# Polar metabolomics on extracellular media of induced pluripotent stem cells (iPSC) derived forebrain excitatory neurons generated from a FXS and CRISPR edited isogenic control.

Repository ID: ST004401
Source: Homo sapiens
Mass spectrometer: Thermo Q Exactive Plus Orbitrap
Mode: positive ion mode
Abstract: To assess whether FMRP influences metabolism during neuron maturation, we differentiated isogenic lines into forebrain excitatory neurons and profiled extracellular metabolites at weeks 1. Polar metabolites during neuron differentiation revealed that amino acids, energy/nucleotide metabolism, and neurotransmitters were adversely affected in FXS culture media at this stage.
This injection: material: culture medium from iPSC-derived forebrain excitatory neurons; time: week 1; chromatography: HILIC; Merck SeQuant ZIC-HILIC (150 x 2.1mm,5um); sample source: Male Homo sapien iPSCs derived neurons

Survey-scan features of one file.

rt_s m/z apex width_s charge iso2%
701 142.948 1.2e5 115 - -
701 118.082 8.6e4 42 - -
701 170.925 2.3e4 35 - -
701 158.137 1.9e4 17 - -
702 222.920 4.2e4 71 - -
702 198.906 3.3e4 67 - -
702 131.090 1.4e4 12 - -
704 239.106 1.3e5 112 - -
704 144.927 6.1e4 79 - -
704 175.144 2.8e4 30 - -
704 470.143 2.5e4 15 - -
704 146.060 2.1e4 20 - -
705 95.061 4.1e5 23 - -
705 204.066 3.3e4 12 - -
705 128.144 2.5e4 45 - -
705 240.171 2.4e4 22 - -
705 153.066 2.1e4 17 - -
705 168.065 1.9e4 22 - -
705 113.060 1.8e4 15 - -
707 156.042 1.3e5 112 - -
707 220.919 5.3e4 76 - -
707 203.956 4.6e4 71 - -
707 239.932 3.7e4 74 - -
707 268.893 3.4e4 68 - -
707 241.180 2.5e4 89 - -
707 187.108 1.9e4 10 - -
707 146.137 1.8e4 20 - -
708 120.081 3.9e5 169 - -
708 104.071 3.6e5 65 - -
708 70.066 3.4e5 105 - -
708 226.936 5.2e4 74 - -
708 124.004 2.3e4 9 - -
708 169.072 2.2e4 10 - -
708 236.073 2.0e4 13 - -
708 148.087 1.9e4 12 - -
708 119.093 1.6e4 15 - -
708 162.091 1.5e4 15 - -
709 203.007 9.1e4 80 - -
709 181.097 2.2e4 10 - -
709 149.071 2.2e4 33 - -
